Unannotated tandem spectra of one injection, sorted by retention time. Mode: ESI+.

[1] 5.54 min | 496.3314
81.065 / 46
95.083 / 51
131.080 / 56
144.079 / 53
183.170 / 49
217.148 / 45
295.227 / 47
382.294 / 45
397.244 / 51
423.304 / 52
486.357 / 49
493.315 / 100
493.357 / 109
496.330 / 999

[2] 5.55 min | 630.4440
81.026 / 405
99.078 / 262
117.088 / 484
157.102 / 386
175.132 / 583
186.122 / 999
215.145 / 696
233.175 / 293
244.165 / 637
273.187 / 555
389.254 / 345
447.293 / 502
505.337 / 390
621.414 / 295

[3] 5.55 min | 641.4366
175.132 / 16
283.268 / 11
311.294 / 12
331.227 / 8
387.241 / 8
389.252 / 9
505.338 / 13
563.379 / 9
638.442 / 13
638.607 / 16
639.357 / 14
639.452 / 15
639.535 / 10
641.434 / 999

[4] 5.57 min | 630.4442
99.076 / 211
101.093 / 169
117.087 / 358
157.103 / 354
175.133 / 329
186.123 / 999
215.145 / 390
233.174 / 222
244.165 / 516
273.187 / 328
389.253 / 274
447.295 / 293
505.336 / 228
563.377 / 236

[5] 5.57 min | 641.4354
149.055 / 14
273.190 / 25
277.105 / 12
311.299 / 17
325.199 / 12
481.351 / 15
622.613 / 13
638.424 / 29
638.505 / 35
638.611 / 23
639.420 / 29
639.470 / 16
639.624 / 12
641.434 / 999

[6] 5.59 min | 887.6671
115.109 / 619
117.088 / 178
173.151 / 999
174.156 / 149
175.130 / 192
231.195 / 436
232.203 / 114
233.173 / 102
289.235 / 97
347.281 / 83
445.369 / 184
884.581 / 78
885.623 / 106
887.659 / 117

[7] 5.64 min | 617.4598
287.948 / 6
351.959 / 6
393.977 / 6
413.975 / 6
455.988 / 5
475.988 / 6
477.982 / 9
540.006 / 29
558.020 / 10
615.444 / 9
617.460 / 999

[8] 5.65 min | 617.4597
269.936 / 5
393.973 / 7
475.996 / 6
477.988 / 9
540.001 / 20
558.019 / 7
615.443 / 9
617.460 / 999

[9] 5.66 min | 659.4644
117.088 / 375
157.100 / 249
157.120 / 257
175.131 / 341
186.124 / 999
215.144 / 455
244.165 / 676
273.185 / 595
302.206 / 251
389.249 / 252
447.292 / 483
505.337 / 291
563.381 / 265
657.489 / 371

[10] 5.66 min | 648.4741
87.039 / 186
99.076 / 312
108.082 / 999
117.088 / 392
137.105 / 579
157.118 / 262
166.125 / 447
175.132 / 864
204.155 / 522
233.177 / 510
262.195 / 442
337.105 / 295
367.268 / 171
425.308 / 203

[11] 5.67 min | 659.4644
81.026 / 253
117.089 / 476
157.102 / 336
175.133 / 309
186.123 / 999
215.144 / 519
233.173 / 332
244.165 / 600
273.187 / 410
389.254 / 424
447.293 / 461
505.334 / 432
563.371 / 242
657.490 / 357

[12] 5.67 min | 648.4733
87.040 / 215
108.083 / 923
115.071 / 343
117.088 / 595
137.104 / 788
166.126 / 652
175.132 / 999
195.147 / 263
204.154 / 342
233.175 / 950
262.199 / 324
291.217 / 412
337.105 / 380
367.268 / 197

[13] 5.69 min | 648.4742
99.076 / 193
101.092 / 194
108.083 / 706
115.072 / 280
117.088 / 612
137.105 / 640
157.120 / 298
166.124 / 511
175.132 / 999
204.153 / 366
233.176 / 522
262.194 / 233
291.219 / 215
337.104 / 300

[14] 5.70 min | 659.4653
117.088 / 410
157.100 / 294
175.130 / 443
186.124 / 624
215.143 / 826
244.165 / 563
273.187 / 366
331.212 / 245
389.251 / 284
447.295 / 380
505.336 / 289
563.376 / 228
657.492 / 434
659.468 / 999

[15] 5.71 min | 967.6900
117.089 / 11
175.131 / 9
505.350 / 6
507.367 / 6
533.385 / 8
963.738 / 11
964.732 / 6
967.689 / 999

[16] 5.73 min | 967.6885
108.081 / 8
115.108 / 6
173.151 / 10
175.131 / 8
262.193 / 7
407.303 / 6
505.347 / 9
533.370 / 6
963.668 / 9
963.736 / 14
964.734 / 10
965.618 / 8
965.691 / 7
967.689 / 999

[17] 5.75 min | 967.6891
117.087 / 20
175.134 / 22
233.171 / 16
234.177 / 16
235.157 / 27
499.388 / 15
533.385 / 16
730.587 / 14
918.861 / 14
963.650 / 17
963.721 / 13
964.558 / 13
965.687 / 14
967.686 / 999

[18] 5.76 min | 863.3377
401.343 / 173
402.346 / 110
405.304 / 39
427.357 / 60
441.374 / 93
442.376 / 53
479.351 / 151
480.352 / 75
859.573 / 126
860.033 / 91
860.596 / 111
861.589 / 207
861.657 / 45
863.336 / 999

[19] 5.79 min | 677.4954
108.083 / 781
115.071 / 192
117.088 / 762
137.105 / 690
157.119 / 249
166.126 / 447
175.130 / 999
204.152 / 578
233.174 / 880
262.194 / 394
291.215 / 461
365.137 / 211
483.348 / 210
675.440 / 272

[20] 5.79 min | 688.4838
117.087 / 210
157.102 / 224
157.122 / 196
175.134 / 246
186.123 / 464
215.146 / 269
244.165 / 267
273.185 / 478
447.294 / 260
505.334 / 223
563.378 / 236
621.419 / 213
686.450 / 999
686.953 / 801

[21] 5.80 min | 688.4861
117.088 / 185
157.102 / 171
175.131 / 142
186.123 / 463
215.145 / 309
244.166 / 235
273.188 / 254
302.208 / 180
331.225 / 102
389.251 / 156
447.294 / 155
505.334 / 148
686.450 / 999
686.954 / 823

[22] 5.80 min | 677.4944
108.082 / 578
115.072 / 177
117.088 / 380
137.105 / 480
157.118 / 225
166.127 / 284
175.131 / 999
204.153 / 296
233.173 / 463
262.195 / 223
291.221 / 168
320.239 / 183
365.135 / 434
367.268 / 186

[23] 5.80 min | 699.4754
101.091 / 11
117.089 / 18
186.124 / 15
197.118 / 15
244.164 / 19
249.145 / 11
387.241 / 12
389.252 / 11
621.418 / 12
696.512 / 13
696.987 / 20
697.518 / 35
697.563 / 11
699.476 / 999

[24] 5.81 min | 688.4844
157.102 / 250
186.122 / 404
215.145 / 279
233.175 / 165
244.165 / 254
273.185 / 163
302.207 / 183
331.229 / 173
389.253 / 212
447.294 / 187
505.336 / 230
563.375 / 167
686.451 / 999
686.951 / 748

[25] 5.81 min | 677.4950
99.077 / 259
108.081 / 564
115.071 / 253
117.089 / 472
137.103 / 588
157.119 / 177
166.126 / 391
175.131 / 999
195.147 / 190
204.153 / 649
233.174 / 543
262.197 / 191
291.218 / 197
365.133 / 236

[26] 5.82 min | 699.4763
99.075 / 11
157.106 / 10
186.124 / 39
215.143 / 20
281.240 / 12
302.204 / 14
389.256 / 20
621.419 / 14
688.996 / 10
697.023 / 15
697.365 / 12
697.462 / 28
697.951 / 12
699.477 / 999

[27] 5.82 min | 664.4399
89.054 / 31
177.102 / 16
378.243 / 13
387.242 / 21
507.421 / 19
527.806 / 13
562.383 / 13
632.447 / 18
661.436 / 29
661.475 / 28
661.965 / 46
662.437 / 71
662.501 / 19
664.437 / 999

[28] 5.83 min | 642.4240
108.082 / 17
115.075 / 18
117.087 / 43
175.131 / 23
195.150 / 26
259.214 / 14
313.277 / 14
631.428 / 18
631.939 / 14
639.447 / 30
639.607 / 21
639.950 / 43
640.445 / 48
642.424 / 999

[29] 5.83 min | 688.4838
99.079 / 254
117.088 / 353
186.122 / 999
215.144 / 617
244.164 / 426
273.192 / 268
389.252 / 367
447.290 / 400
503.317 / 254
505.333 / 323
563.375 / 393
621.420 / 452
686.452 / 665
686.958 / 405

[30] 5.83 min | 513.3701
81.026 / 791
101.092 / 136
115.109 / 999
117.089 / 487
173.153 / 941
174.155 / 155
175.128 / 240
185.132 / 474
214.158 / 548
231.196 / 495
233.177 / 249
291.216 / 128
369.263 / 187
511.385 / 353

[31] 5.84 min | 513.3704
81.026 / 422
115.109 / 503
117.087 / 351
173.152 / 999
175.130 / 171
185.133 / 491
214.156 / 166
231.193 / 198
233.176 / 110
371.241 / 156
429.286 / 115
430.292 / 121
485.345 / 119
511.398 / 136

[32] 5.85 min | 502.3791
101.092 / 80
115.074 / 96
115.112 / 187
116.112 / 181
117.088 / 999
173.152 / 331
174.155 / 95
175.133 / 731
176.136 / 95
233.174 / 436
291.219 / 116
440.355 / 122
499.378 / 117
500.390 / 244

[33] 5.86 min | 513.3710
81.026 / 735
115.108 / 999
117.088 / 254
118.089 / 147
173.153 / 810
175.132 / 315
185.133 / 440
214.155 / 372
215.128 / 135
231.193 / 264
243.177 / 283
510.392 / 140
511.352 / 138
511.394 / 204

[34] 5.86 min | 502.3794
101.090 / 126
115.071 / 160
115.109 / 403
117.088 / 999
173.152 / 201
175.132 / 647
233.175 / 241
341.318 / 100
439.360 / 456
440.366 / 137
461.334 / 183
479.350 / 142
499.372 / 274
500.377 / 122

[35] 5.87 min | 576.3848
99.076 / 10
133.084 / 19
139.108 / 10
161.130 / 11
166.088 / 14
243.148 / 18
263.243 / 13
279.235 / 14
317.170 / 11
320.185 / 19
541.456 / 9
573.420 / 16
574.398 / 14
576.385 / 999

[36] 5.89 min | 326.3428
85.097 / 24
97.097 / 13
111.111 / 17
115.074 / 24
175.089 / 14
186.212 / 14
191.178 / 13
195.206 / 16
199.171 / 15
261.905 / 12
284.295 / 33
285.304 / 24
323.259 / 13
326.342 / 999

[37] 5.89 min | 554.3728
83.080 / 34
111.114 / 22
147.116 / 24
188.104 / 29
189.112 / 20
260.213 / 29
277.214 / 55
295.228 / 89
296.232 / 22
380.359 / 24
543.380 / 22
551.380 / 28
552.399 / 45
554.374 / 999

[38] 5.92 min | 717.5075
117.087 / 379
157.103 / 340
175.131 / 578
186.121 / 797
215.143 / 644
233.175 / 548
244.165 / 999
273.190 / 421
389.251 / 401
447.290 / 629
505.337 / 407
621.420 / 335
679.467 / 359
715.538 / 488

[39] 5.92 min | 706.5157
101.092 / 185
108.082 / 476
115.072 / 287
117.088 / 715
137.104 / 625
157.120 / 190
166.125 / 647
175.131 / 625
204.153 / 363
233.174 / 999
262.196 / 266
291.215 / 233
702.955 / 239
703.458 / 297

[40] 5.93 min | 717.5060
117.088 / 878
157.099 / 781
175.129 / 479
186.123 / 834
215.144 / 999
233.175 / 520
244.165 / 991
273.186 / 677
302.210 / 430
389.251 / 796
447.290 / 836
505.337 / 497
563.375 / 617
715.529 / 468

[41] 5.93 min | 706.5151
87.039 / 201
99.079 / 176
101.093 / 269
108.083 / 504
115.072 / 174
117.088 / 526
137.104 / 565
157.121 / 260
166.126 / 393
175.130 / 999
204.151 / 424
233.173 / 909
291.220 / 233
703.448 / 227

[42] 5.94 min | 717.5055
99.077 / 317
117.088 / 679
157.100 / 430
175.132 / 459
185.113 / 321
186.124 / 818
215.146 / 910
233.175 / 352
244.165 / 999
273.187 / 914
302.207 / 508
447.293 / 543
621.421 / 321
715.529 / 350

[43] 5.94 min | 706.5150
99.076 / 313
108.083 / 886
115.072 / 239
117.088 / 731
137.104 / 603
157.119 / 353
166.125 / 653
175.131 / 999
195.147 / 202
204.153 / 609
233.174 / 848
262.195 / 282
291.217 / 380
702.952 / 213

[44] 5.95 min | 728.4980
117.088 / 28
137.105 / 37
145.101 / 29
175.132 / 42
186.119 / 40
215.148 / 39
314.195 / 27
398.390 / 26
724.972 / 71
725.469 / 52
725.552 / 55
726.517 / 66
726.558 / 58
728.497 / 999

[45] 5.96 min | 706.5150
99.076 / 176
108.082 / 806
115.073 / 291
117.088 / 703
137.104 / 511
157.123 / 163
166.127 / 410
175.132 / 999
195.146 / 168
204.153 / 642
233.174 / 772
262.197 / 482
291.217 / 414
407.298 / 130

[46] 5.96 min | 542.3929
81.027 / 487
115.109 / 590
117.087 / 386
173.153 / 999
175.132 / 228
185.132 / 457
214.153 / 410
231.193 / 237
282.282 / 119
289.241 / 133
371.239 / 206
427.304 / 104
539.431 / 115
539.546 / 108

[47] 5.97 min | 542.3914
81.025 / 396
101.094 / 110
115.108 / 525
117.088 / 239
173.152 / 999
175.131 / 194
185.132 / 611
214.155 / 614
231.194 / 263
243.176 / 200
289.237 / 180
371.244 / 104
429.286 / 109
487.324 / 114

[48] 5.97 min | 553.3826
109.105 / 6
115.107 / 20
185.134 / 9
195.136 / 7
214.154 / 7
243.187 / 11
536.476 / 6
550.474 / 7
550.721 / 7
550.893 / 7
551.265 / 6
551.384 / 13
551.466 / 9
553.382 / 999

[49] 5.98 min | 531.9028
99.076 / 97
101.092 / 112
115.072 / 119
115.109 / 408
117.087 / 999
137.107 / 97
147.038 / 66
173.151 / 282
174.155 / 105
175.132 / 505
176.135 / 76
233.175 / 309
234.177 / 62
291.222 / 86

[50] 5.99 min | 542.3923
81.026 / 698
101.093 / 129
115.108 / 723
117.088 / 353
173.152 / 999
174.155 / 146
175.132 / 194
185.133 / 519
214.154 / 517
231.194 / 371
233.173 / 166
243.173 / 189
429.279 / 137
539.543 / 144

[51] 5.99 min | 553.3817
115.117 / 11
185.134 / 12
199.132 / 10
214.157 / 14
215.177 / 13
221.154 / 12
273.204 / 11
295.224 / 11
466.380 / 12
471.361 / 14
550.624 / 10
551.349 / 18
551.424 / 23
553.383 / 999

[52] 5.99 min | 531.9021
99.076 / 104
101.091 / 84
115.074 / 118
115.108 / 531
117.087 / 999
118.090 / 79
145.119 / 68
173.152 / 475
174.142 / 89
175.131 / 505
176.135 / 98
233.175 / 188
291.214 / 101
349.260 / 60

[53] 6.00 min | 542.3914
81.027 / 645
99.077 / 155
115.108 / 919
117.087 / 587
173.153 / 999
185.133 / 876
214.155 / 692
231.195 / 248
233.172 / 173
243.174 / 188
289.237 / 246
311.219 / 183
429.284 / 210
539.433 / 307

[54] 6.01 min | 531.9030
99.076 / 189
115.073 / 237
115.109 / 571
116.109 / 67
117.088 / 999
137.103 / 68
173.152 / 515
174.143 / 151
175.131 / 519
233.174 / 289
234.180 / 105
282.281 / 118
291.218 / 132
349.253 / 88

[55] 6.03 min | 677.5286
215.822 / 34
321.239 / 44
337.104 / 96
365.137 / 275
366.137 / 39
367.742 / 32
451.334 / 34
533.227 / 34
674.473 / 70
674.513 / 49
675.409 / 34
675.450 / 71
675.486 / 75
677.532 / 999

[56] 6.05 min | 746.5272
115.072 / 350
117.089 / 422
157.101 / 503
175.130 / 546
186.123 / 999
215.145 / 661
244.166 / 443
273.187 / 648
389.255 / 359
447.298 / 482
505.329 / 464
737.487 / 435
744.839 / 575
746.521 / 366

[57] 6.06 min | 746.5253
99.075 / 400
117.087 / 538
157.100 / 342
175.134 / 801
186.122 / 999
215.145 / 863
244.166 / 542
273.190 / 706
331.212 / 331
360.254 / 350
447.291 / 430
505.340 / 364
563.381 / 428
621.423 / 652

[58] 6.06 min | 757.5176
117.088 / 30
186.121 / 38
265.141 / 15
447.289 / 18
738.509 / 15
740.556 / 14
753.539 / 21
753.886 / 18
754.540 / 31
754.621 / 16
755.042 / 29
755.567 / 63
755.994 / 15
757.518 / 999

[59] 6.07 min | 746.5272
117.087 / 439
157.118 / 303
175.132 / 531
186.120 / 550
215.144 / 832
233.174 / 439
244.165 / 715
273.186 / 999
389.250 / 468
447.291 / 447
505.338 / 487
563.372 / 334
679.459 / 348
744.848 / 381

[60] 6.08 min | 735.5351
99.076 / 298
101.094 / 238
108.083 / 693
115.073 / 319
117.087 / 470
137.105 / 392
157.121 / 266
166.125 / 413
175.132 / 742
195.148 / 238
204.153 / 275
233.174 / 999
291.216 / 332
733.490 / 255

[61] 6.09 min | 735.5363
99.079 / 172
108.082 / 532
115.072 / 210
117.088 / 680
137.104 / 540
157.119 / 276
166.127 / 467
175.132 / 957
195.150 / 160
204.152 / 476
233.174 / 999
262.195 / 326
291.217 / 473
320.237 / 164

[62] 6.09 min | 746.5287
117.088 / 478
175.131 / 630
186.123 / 999
215.144 / 747
233.171 / 456
244.168 / 772
273.184 / 718
302.208 / 596
331.213 / 463
389.246 / 506
447.295 / 540
505.337 / 929
563.379 / 593
743.532 / 538

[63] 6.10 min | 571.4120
81.026 / 411
115.108 / 602
117.089 / 397
173.153 / 999
174.154 / 114
175.132 / 187
185.132 / 571
214.153 / 308
231.190 / 274
243.177 / 139
371.247 / 149
372.244 / 133
429.281 / 136
569.435 / 249

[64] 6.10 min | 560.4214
99.076 / 93
101.093 / 135
115.074 / 57
115.109 / 641
117.087 / 999
118.091 / 68
137.102 / 57
173.152 / 397
175.131 / 614
177.135 / 53
233.176 / 276
291.213 / 88
349.259 / 101
407.297 / 61

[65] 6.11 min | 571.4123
81.026 / 451
115.108 / 889
117.087 / 467
173.152 / 999
175.130 / 179
185.133 / 544
214.155 / 523
231.195 / 323
233.172 / 142
243.176 / 226
272.197 / 149
289.236 / 125
371.238 / 116
569.441 / 163

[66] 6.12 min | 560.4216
87.039 / 40
99.078 / 33
115.070 / 39
115.109 / 382
117.088 / 999
173.116 / 60
173.153 / 432
175.132 / 520
176.135 / 78
233.176 / 262
234.171 / 33
291.212 / 45
349.262 / 58
557.416 / 35

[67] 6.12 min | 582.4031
115.108 / 5
173.151 / 10
185.129 / 9
231.194 / 6
243.176 / 12
273.193 / 5
299.258 / 6
546.374 / 6
558.003 / 6
579.427 / 8
579.931 / 9
580.448 / 11
582.403 / 999

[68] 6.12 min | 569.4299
81.026 / 535
115.108 / 689
117.088 / 409
173.153 / 999
174.156 / 146
175.134 / 173
185.134 / 715
214.153 / 647
231.195 / 239
233.172 / 150
243.174 / 181
272.197 / 140
369.268 / 112
371.240 / 171

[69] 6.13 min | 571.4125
81.026 / 801
115.108 / 769
117.087 / 508
173.152 / 999
175.132 / 190
185.133 / 838
214.154 / 746
231.195 / 419
233.174 / 127
243.175 / 375
272.197 / 170
289.239 / 147
429.282 / 129
569.439 / 206

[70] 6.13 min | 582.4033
81.026 / 6
115.107 / 11
173.152 / 21
214.154 / 10
243.180 / 6
558.011 / 7
579.420 / 7
579.451 / 10
579.927 / 10
580.440 / 8
582.404 / 999

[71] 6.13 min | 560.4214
99.077 / 104
101.092 / 93
115.071 / 88
115.109 / 469
117.087 / 999
118.093 / 56
173.152 / 408
175.132 / 465
231.196 / 74
233.174 / 185
234.177 / 80
291.217 / 83
349.256 / 56
557.423 / 74

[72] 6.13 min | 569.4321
81.026 / 484
115.108 / 682
116.110 / 125
117.087 / 386
173.152 / 999
174.156 / 120
175.133 / 140
185.134 / 665
214.155 / 601
231.195 / 212
233.174 / 174
243.176 / 311
429.282 / 112
569.435 / 186

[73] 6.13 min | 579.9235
81.027 / 412
115.108 / 740
117.086 / 305
173.155 / 379
214.155 / 490
231.198 / 421
243.214 / 291
260.239 / 999
277.218 / 301
407.375 / 296
560.509 / 870
561.497 / 643
571.417 / 657
577.438 / 324

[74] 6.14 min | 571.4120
81.026 / 816
101.093 / 139
115.109 / 681
117.088 / 411
173.152 / 999
174.155 / 136
175.132 / 231
185.132 / 643
214.154 / 852
231.197 / 283
233.172 / 145
243.178 / 263
272.195 / 110
569.438 / 227

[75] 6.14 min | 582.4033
81.027 / 9
173.153 / 17
231.195 / 7
243.177 / 10
558.029 / 6
561.504 / 8
562.511 / 6
579.427 / 11
579.916 / 7
580.395 / 7
580.422 / 9
582.403 / 999

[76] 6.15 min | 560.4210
108.083 / 108
115.070 / 104
115.109 / 517
117.088 / 999
118.088 / 88
173.152 / 463
174.157 / 77
175.131 / 628
176.133 / 62
233.174 / 309
234.177 / 95
291.215 / 90
557.437 / 85
558.444 / 80

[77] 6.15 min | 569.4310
81.027 / 393
115.108 / 673
117.087 / 300
173.153 / 999
175.134 / 117
185.134 / 516
214.154 / 554
231.193 / 232
233.175 / 140
243.175 / 193
272.200 / 117
317.175 / 121
429.286 / 177
569.436 / 228

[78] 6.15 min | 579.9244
81.026 / 578
115.109 / 655
135.114 / 344
171.103 / 460
173.153 / 350
185.137 / 324
214.154 / 616
260.238 / 999
279.197 / 376
300.288 / 383
301.219 / 298
560.485 / 564
571.389 / 298
577.411 / 558

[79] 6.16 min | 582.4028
101.095 / 6
115.108 / 20
173.152 / 13
185.132 / 8
243.178 / 10
558.016 / 14
562.447 / 5
579.923 / 7
582.403 / 999

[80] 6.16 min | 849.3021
117.954 / 52
223.058 / 43
281.259 / 41
687.595 / 77
690.437 / 52
730.555 / 42
845.559 / 97
845.623 / 101
846.019 / 50
846.586 / 42
846.648 / 72
847.511 / 54
847.634 / 119
849.301 / 999

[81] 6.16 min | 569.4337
81.026 / 703
115.107 / 705
117.088 / 303
173.151 / 999
185.133 / 423
214.155 / 622
231.198 / 264
243.178 / 457
371.242 / 241
411.362 / 207
423.361 / 469
429.279 / 241
487.314 / 205
569.439 / 489

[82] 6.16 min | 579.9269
83.081 / 572
115.108 / 873
173.153 / 582
186.134 / 466
249.215 / 659
263.244 / 514
278.220 / 669
459.392 / 475
560.478 / 534
560.505 / 514
577.403 / 999
577.432 / 921
577.491 / 466
578.417 / 504

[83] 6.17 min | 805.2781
101.094 / 187
115.107 / 104
185.132 / 120
214.155 / 106
243.166 / 117
355.025 / 237
356.037 / 162
411.355 / 151
622.546 / 108
801.555 / 126
802.521 / 113
802.597 / 171
803.585 / 649
805.275 / 999

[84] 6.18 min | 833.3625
227.181 / 89
280.229 / 87
490.329 / 143
519.403 / 174
634.579 / 97
663.415 / 87
786.048 / 125
829.640 / 999
830.334 / 92
830.644 / 726
831.531 / 115
831.577 / 238
831.647 / 301
833.369 / 999

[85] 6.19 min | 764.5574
108.082 / 357
115.074 / 446
117.087 / 642
137.105 / 287
157.120 / 325
175.132 / 873
195.149 / 293
204.155 / 537
233.175 / 736
262.199 / 489
271.198 / 295
291.215 / 301
761.253 / 999
762.253 / 489

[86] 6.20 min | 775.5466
101.090 / 557
117.087 / 759
157.121 / 765
175.133 / 790
186.124 / 867
215.144 / 999
244.166 / 544
273.187 / 910
302.207 / 621
302.708 / 522
389.252 / 609
447.299 / 565
505.332 / 590
737.496 / 602

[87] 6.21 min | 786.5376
275.209 / 26
365.132 / 104
411.354 / 30
570.520 / 28
604.523 / 24
750.590 / 29
783.588 / 68
783.636 / 28
783.869 / 36
784.064 / 35
784.216 / 30
784.524 / 34
784.572 / 94
786.537 / 999

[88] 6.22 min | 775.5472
99.075 / 543
117.088 / 940
157.101 / 453
186.124 / 670
215.144 / 999
233.175 / 694
244.167 / 591
273.186 / 933
389.260 / 543
447.298 / 588
505.336 / 506
563.374 / 453
621.417 / 784
772.016 / 527

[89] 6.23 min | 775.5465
117.088 / 452
157.122 / 366
175.132 / 382
186.125 / 999
215.144 / 445
244.168 / 379
273.190 / 541
331.213 / 368
447.292 / 600
621.423 / 365
679.455 / 436
680.465 / 390
772.012 / 647
772.527 / 422

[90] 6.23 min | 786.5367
157.117 / 15
175.136 / 18
365.134 / 33
365.192 / 18
563.365 / 18
604.526 / 23
737.501 / 20
783.588 / 42
783.873 / 33
784.051 / 72
784.204 / 35
784.556 / 56
785.033 / 20
786.538 / 999

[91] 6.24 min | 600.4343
81.026 / 403
115.108 / 509
117.087 / 397
173.152 / 883
174.155 / 315
175.130 / 459
185.134 / 593
214.158 / 999
231.199 / 212
243.175 / 834
429.280 / 225
507.414 / 599
597.474 / 540
598.469 / 559

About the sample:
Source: Homo sapiens
Acquired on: maXis
Material: skin
Clinical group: healthy
Project: DrugMetabolism
